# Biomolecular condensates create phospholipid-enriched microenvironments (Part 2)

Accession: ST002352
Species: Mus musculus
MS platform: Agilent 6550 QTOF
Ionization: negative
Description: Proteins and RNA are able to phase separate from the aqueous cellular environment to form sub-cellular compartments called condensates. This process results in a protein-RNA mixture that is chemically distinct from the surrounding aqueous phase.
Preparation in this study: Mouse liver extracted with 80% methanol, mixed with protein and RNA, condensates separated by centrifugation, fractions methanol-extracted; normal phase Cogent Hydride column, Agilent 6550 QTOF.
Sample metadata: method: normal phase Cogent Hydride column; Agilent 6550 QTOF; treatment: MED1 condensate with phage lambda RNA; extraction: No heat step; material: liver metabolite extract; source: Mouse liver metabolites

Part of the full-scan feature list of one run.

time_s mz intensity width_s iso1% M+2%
11 1038.925 2.1e3 8 - -
17 1088.919 2.1e3 7 - -
21 1138.918 2.4e3 10 - -
24 1038.926 2.4e3 13 - -
24 1265.979 2.2e3 11 - -
25 824.982 2.4e3 11 - -
25 888.936 2.2e3 13 - -
29 1044.933 2.2e3 9 - -
30 233.028 3.0e3 15 - -
35 288.006 4.3e4 13 - -
35 139.003 3.3e4 15 - -
36 281.030 4.8e4 7 - -
36 333.038 4.6e4 14 - -
36 324.032 4.5e4 14 - -
36 389.077 4.4e4 11 - -
36 190.015 4.4e4 12 - -
36 266.030 4.4e4 11 - -
36 102.020 4.3e4 10 - -
36 121.030 4.0e4 16 - -
36 160.026 4.0e4 12 - -
36 356.009 4.0e4 15 - -
36 282.040 3.9e4 11 - -
36 271.053 3.8e4 6 - -
36 317.528 3.2e4 12 - -
36 698.009 2.9e4 15 - -
36 682.027 2.6e4 11 - -
37 218.491 4.3e4 9 - -
37 174.041 3.6e4 15 - -
37 286.998 3.2e4 16 - -
37 132.031 2.8e4 13 - -
37 374.009 2.7e4 15 - -
37 225.002 2.6e4 15 - -
37 330.002 2.5e4 15 - -
38 539.942 4.7e4 13 - -
38 176.999 3.5e4 20 - -
38 537.637 3.3e4 13 - -
38 257.036 2.5e4 15 - -
38 396.001 2.1e4 6 - -
39 326.991 4.4e4 19 - -
39 218.990 4.2e4 19 - -
39 393.011 3.4e4 13 - -
39 454.004 3.1e4 13 - -
39 433.011 3.1e4 13 - -
39 448.999 3.0e4 13 - -
39 280.989 2.8e4 10 - -
39 301.005 2.0e4 10 - -
40 309.000 3.9e4 18 - -
40 408.997 3.6e4 20 - -
40 270.990 3.4e4 18 - -
40 376.992 3.4e4 20 - -
40 92.996 3.4e4 18 - -
40 335.002 2.6e4 11 - -
40 289.001 2.3e4 19 - -
40 126.905 2.3e4 15 - -
40 160.937 2.0e4 10 - -
40 270.004 1.9e4 9 - -
41 244.989 4.9e4 18 - -
41 302.997 3.4e4 16 - -
41 353.001 3.1e4 12 - -
41 389.011 2.9e4 11 - -
41 305.001 2.3e4 11 - -
41 188.000 2.2e4 11 - -
41 238.996 2.2e4 6 - -
41 491.007 2.2e4 11 - -
41 426.998 2.2e4 11 - -
41 281.249 1.9e4 9 - -
41 515.060 1.7e4 9 - -
42 241.217 4.5e4 14 - -
42 185.155 4.2e4 14 - -
42 170.992 3.8e4 21 - -
42 359.000 3.8e4 18 - -
42 276.932 3.0e4 11 - -
42 127.002 2.8e4 15 - -
42 146.988 2.6e4 12 - -
42 352.008 2.6e4 8 - -
42 535.544 2.4e4 10 - -
42 339.010 2.3e4 10 - -
42 357.006 2.1e4 11 - -
42 264.999 2.0e4 10 - -
42 101.002 1.9e4 8 - -
42 411.011 1.8e4 8 - -
42 543.018 1.6e4 7 - -
42 320.006 1.6e4 6 - -
43 213.186 3.9e4 14 - -
43 259.002 3.5e4 21 - -
43 89.025 3.5e4 14 - -
43 118.928 3.2e4 15 - -
43 339.327 3.0e4 11 - -
43 268.995 2.8e4 12 - -
43 493.499 2.7e4 10 - -
43 171.103 2.6e4 10 - -
43 423.420 2.4e4 11 - -
43 132.954 2.4e4 10 - -
43 371.002 2.3e4 10 - -
43 143.072 2.2e4 9 - -
43 577.591 2.2e4 10 - -
43 135.971 2.0e4 10 - -
43 247.941 2.0e4 9 - -
43 236.999 2.0e4 10 - -
43 297.003 1.9e4 7 - -
43 283.004 1.8e4 9 - -
43 581.012 1.8e4 9 - -
43 631.021 1.7e4 6 - -
43 405.268 1.6e4 7 - -
43 601.021 1.6e4 8 - -
43 457.012 1.6e4 8 - -
43 72.993 1.6e4 6 - -
44 180.990 4.7e4 18 - -
44 269.249 4.7e4 16 - -
44 226.996 4.4e4 17 - -
44 294.983 4.4e4 17 - -
44 242.988 4.3e4 17 - -
44 297.280 3.9e4 12 - -
44 379.252 3.9e4 14 - -
44 330.042 3.6e4 12 - -
44 311.295 3.5e4 11 - -
44 367.002 3.3e4 13 - -
44 325.311 3.3e4 12 - -
44 503.007 3.1e4 11 - -
44 142.995 3.0e4 17 - -
44 381.374 3.0e4 11 - -
44 285.002 2.9e4 20 - -
44 129.056 2.8e4 11 - -
44 465.467 2.6e4 11 - -
44 521.529 2.6e4 11 - -
44 395.389 2.6e4 10 - -
44 507.514 2.6e4 11 - -
44 254.998 2.6e4 11 - -
44 268.998 2.6e4 12 - -
44 236.921 2.5e4 11 - -
44 451.452 2.5e4 10 - -
44 479.484 2.4e4 10 - -
44 190.998 2.2e4 11 - -
44 403.007 2.1e4 10 - -
44 523.011 2.1e4 11 - -
44 159.940 2.1e4 9 - -
44 62.988 2.1e4 8 - -
44 563.575 2.0e4 8 - -
44 274.999 2.0e4 10 - -
44 213.150 2.0e4 8 - -
44 216.854 1.9e4 9 - -
44 453.008 1.9e4 9 - -
44 383.008 1.9e4 9 - -
44 565.017 1.8e4 9 - -
44 269.212 1.8e4 9 - -
44 115.040 1.8e4 8 - -
44 407.012 1.8e4 8 - -
44 187.097 1.7e4 7 - -
44 143.081 1.7e4 8 - -
44 605.623 1.7e4 7 - -
44 425.013 1.7e4 5 - -
44 227.165 1.7e4 6 - -
44 350.012 1.6e4 6 - -
44 128.997 1.6e4 8 - -
44 452.012 1.5e4 6 - -
44 595.020 1.5e4 7 - -
44 637.021 1.5e4 7 - -
44 292.012 1.5e4 6 - -
44 685.023 1.4e4 5 - -
45 295.889 4.8e4 13 - -
45 143.108 4.8e4 14 - -
45 199.171 4.4e4 14 - -
45 218.079 4.0e4 13 - -
45 208.935 4.0e4 13 - -
45 313.900 3.5e4 11 - -
45 373.009 3.3e4 14 - -
45 369.005 3.0e4 13 - -
45 508.047 3.0e4 10 - -
45 367.358 2.9e4 11 - -
45 437.436 2.7e4 11 - -
45 115.076 2.5e4 11 - -
45 423.009 2.5e4 12 - -
45 459.002 2.4e4 11 - -
45 131.035 2.3e4 11 - -
45 363.005 2.3e4 10 - -
45 320.999 2.2e4 8 - -
45 549.560 2.2e4 11 - -
45 302.008 2.2e4 11 - -
45 158.106 2.1e4 10 - -
45 350.914 2.1e4 9 - -
45 481.014 2.0e4 10 - -
45 131.945 1.9e4 9 - -
45 537.015 1.9e4 9 - -
45 463.011 1.8e4 7 - -
45 139.999 1.8e4 9 - -
45 262.998 1.8e4 8 - -
45 343.053 1.8e4 8 - -
45 591.607 1.8e4 8 - -
45 475.014 1.8e4 8 - -
45 479.013 1.7e4 8 - -
45 599.018 1.7e4 8 - -
45 465.013 1.7e4 9 - -
45 674.035 1.7e4 9 - -
45 575.020 1.6e4 8 - -
45 683.029 1.6e4 7 - -
45 370.008 1.6e4 7 - -
45 583.016 1.6e4 5 - -
45 424.014 1.5e4 7 - -
45 484.014 1.5e4 4 - -
45 655.020 1.5e4 5 - -
45 314.900 1.5e4 7 - -
46 187.073 3.7e4 12 - -
46 129.092 3.4e4 13 - -
46 257.925 3.4e4 11 - -
46 238.980 2.8e4 14 - -
46 441.004 2.7e4 13 - -
46 473.012 2.6e4 11 - -
46 259.921 2.5e4 11 - -
46 385.004 2.2e4 11 - -
46 549.016 2.0e4 9 - -
46 437.008 1.9e4 9 - -
46 390.018 1.9e4 8 - -
46 185.118 1.9e4 10 - -
46 513.016 1.8e4 8 - -
46 445.010 1.8e4 8 - -
46 41.998 1.7e4 5 - -
46 497.013 1.7e4 8 - -
46 533.017 1.7e4 8 - -
46 605.018 1.7e4 7 - -
46 273.891 1.7e4 6 - -
46 414.876 1.7e4 6 - -
46 402.010 1.7e4 7 - -
46 210.932 1.7e4 5 - -
46 247.000 1.7e4 5 - -
47 88.004 4.9e4 16 - -
47 412.825 4.8e4 11 - -
47 230.989 4.6e4 18 - -
47 396.865 4.3e4 11 - -
47 361.996 4.2e4 17 - -
47 351.048 4.0e4 14 - -
47 273.073 3.8e4 13 - -
47 490.802 3.5e4 10 - -
47 353.342 3.2e4 11 - -
47 209.002 3.1e4 4 - -
47 474.842 3.1e4 9 - -
47 215.068 2.8e4 12 - -
47 409.405 2.8e4 11 - -
47 247.094 2.6e4 11 - -
47 505.012 2.5e4 11 - -
47 202.998 2.5e4 11 - -
47 455.009 2.5e4 12 - -
47 369.060 2.4e4 10 - -
47 36.965 2.3e4 10 - -
47 399.010 2.2e4 10 - -
47 401.009 2.2e4 10 - -
47 487.016 2.2e4 10 - -
47 435.008 2.2e4 11 - -
47 517.014 2.1e4 10 - -
47 467.009 2.0e4 11 - -
47 555.015 2.0e4 9 - -
47 397.004 2.0e4 10 - -
47 469.008 2.0e4 10 - -
47 509.008 2.0e4 10 - -
47 206.998 2.0e4 11 - -
47 531.016 2.0e4 10 - -
47 157.088 2.0e4 8 - -
47 413.011 2.0e4 8 - -
47 434.013 1.9e4 10 - -
47 419.010 1.9e4 11 - -
47 483.013 1.9e4 9 - -
47 325.003 1.9e4 7 - -
47 541.008 1.9e4 9 - -
47 507.014 1.8e4 6 - -
47 461.014 1.8e4 8 - -
47 415.009 1.8e4 8 - -
47 361.008 1.8e4 4 - -
47 416.018 1.8e4 8 - -
47 511.012 1.8e4 9 - -
47 429.010 1.7e4 8 - -
47 535.013 1.7e4 9 - -
47 384.013 1.7e4 9 - -
47 477.008 1.7e4 8 - -
47 619.020 1.7e4 7 - -
47 501.016 1.7e4 7 - -
47 493.015 1.7e4 8 - -
47 573.013 1.6e4 8 - -
47 443.012 1.6e4 7 - -
47 529.015 1.6e4 8 - -
47 396.007 1.6e4 5 - -
47 547.016 1.6e4 9 - -
47 609.020 1.6e4 7 - -
47 579.019 1.6e4 7 - -
47 527.008 1.5e4 7 - -
47 553.017 1.5e4 6 - -
47 633.022 1.5e4 6 - -
48 309.143 4.7e4 4 - -
48 463.187 2.6e4 11 - -
48 319.002 2.0e4 18 - -
48 260.919 1.8e4 7 - -
48 515.013 1.8e4 8 - -
48 607.022 1.6e4 7 - -
50 718.213 2.7e4 4 - -
51 547.273 4.8e4 4 - -
51 479.284 4.6e4 4 - -
51 549.285 4.4e4 4 - -
51 495.278 4.4e4 4 - -
51 395.249 4.0e4 5 - -
51 513.165 3.9e4 7 - -
51 549.253 3.8e4 5 - -
51 381.236 3.6e4 5 - -
51 342.944 3.6e4 6 - -
51 551.268 3.4e4 4 - -
51 377.070 3.0e4 6 - -
51 367.225 3.0e4 5 - -
51 663.357 2.8e4 6 - -
52 136.892 4.9e4 7 - -
52 451.953 4.9e4 8 - -
52 557.238 4.6e4 9 - -
52 430.963 4.4e4 8 - -
52 418.978 3.8e4 6 - -
52 414.970 2.7e4 9 - -
52 282.949 2.0e4 7 - -
53 689.002 4.6e4 16 - -
53 397.077 3.6e4 11 - -
53 574.945 2.3e4 8 - -
53 157.901 2.0e4 6 - -
54 613.133 2.2e4 6 - -
56 679.406 1.8e4 7 - -
57 609.328 4.0e4 8 43 -
57 245.987 2.5e4 20 - -
57 236.097 1.8e4 7 - -
57 440.146 1.6e4 5 - -
58 426.132 3.1e4 12 - -
58 983.001 2.6e4 20 - -
58 675.316 2.1e4 7 - -
58 152.987 1.9e4 8 - -
58 689.331 1.8e4 7 - -
58 728.033 1.3e4 13 - -
58 410.162 1.2e4 5 - -
59 661.300 1.9e4 6 - -
59 535.007 1.3e4 4 - -
59 553.286 1.3e4 6 - -
60 412.117 3.7e4 11 - -
60 427.179 3.0e4 8 - -
61 124.985 4.7e4 9 - -
61 212.981 3.3e4 42 - -
61 432.222 3.1e4 8 - -
61 162.940 2.7e4 12 - -
61 146.967 2.4e4 17 - -
61 146.988 2.0e4 46 - -
61 211.028 1.5e4 8 - -
61 801.028 1.4e4 45 82 94
61 845.029 1.4e4 26 - -
61 835.032 1.3e4 25 - -
62 163.914 4.8e4 5 - -
62 441.003 2.6e4 135 - -
62 499.010 2.4e4 11 - -
62 517.010 2.4e4 17 51 -
62 426.994 2.2e4 34 - -
62 581.015 2.1e4 44 - -
62 541.008 2.1e4 91 - -
62 631.017 2.1e4 45 60 74
62 563.016 2.0e4 80 - -
62 169.017 1.9e4 9 - -
62 605.016 1.8e4 93 - -
62 537.014 1.8e4 93 - -
62 663.020 1.8e4 80 68 74
62 509.005 1.8e4 34 - -
62 649.016 1.8e4 15 - -
62 595.018 1.8e4 45 - -
62 635.022 1.8e4 8 - -
62 292.990 1.7e4 11 - -
62 629.019 1.7e4 83 - -
62 617.011 1.7e4 7 - -
62 575.018 1.7e4 45 - -
62 705.022 1.7e4 75 - -
62 681.020 1.7e4 79 - -
62 585.013 1.6e4 18 - -
62 667.021 1.6e4 17 - -
62 707.025 1.6e4 45 - -
62 565.016 1.6e4 88 - -
62 533.014 1.6e4 89 - -
62 709.026 1.6e4 43 - -
62 737.024 1.5e4 45 - -
62 547.014 1.5e4 79 - -
62 639.022 1.5e4 45 - -
62 795.027 1.5e4 30 - -
62 711.023 1.5e4 45 - -
62 761.027 1.5e4 44 - -
62 557.017 1.5e4 47 - -
62 777.028 1.5e4 26 - -
62 337.001 1.5e4 11 - -
62 543.016 1.5e4 41 - -
62 759.027 1.4e4 43 - -
62 743.025 1.4e4 45 - -
62 621.020 1.4e4 45 - -
62 729.025 1.4e4 43 - -
62 773.028 1.4e4 26 - -
62 815.030 1.4e4 30 - -
62 813.028 1.4e4 25 - -
62 789.030 1.3e4 32 - -
62 833.031 1.3e4 26 - -
62 770.033 1.3e4 10 - -
62 841.032 1.3e4 25 - -
62 785.029 1.3e4 26 - -
62 614.023 1.3e4 11 - -
62 857.033 1.3e4 25 - -
62 855.033 1.3e4 9 - -
62 606.020 1.3e4 8 - -
62 799.029 1.2e4 32 - -
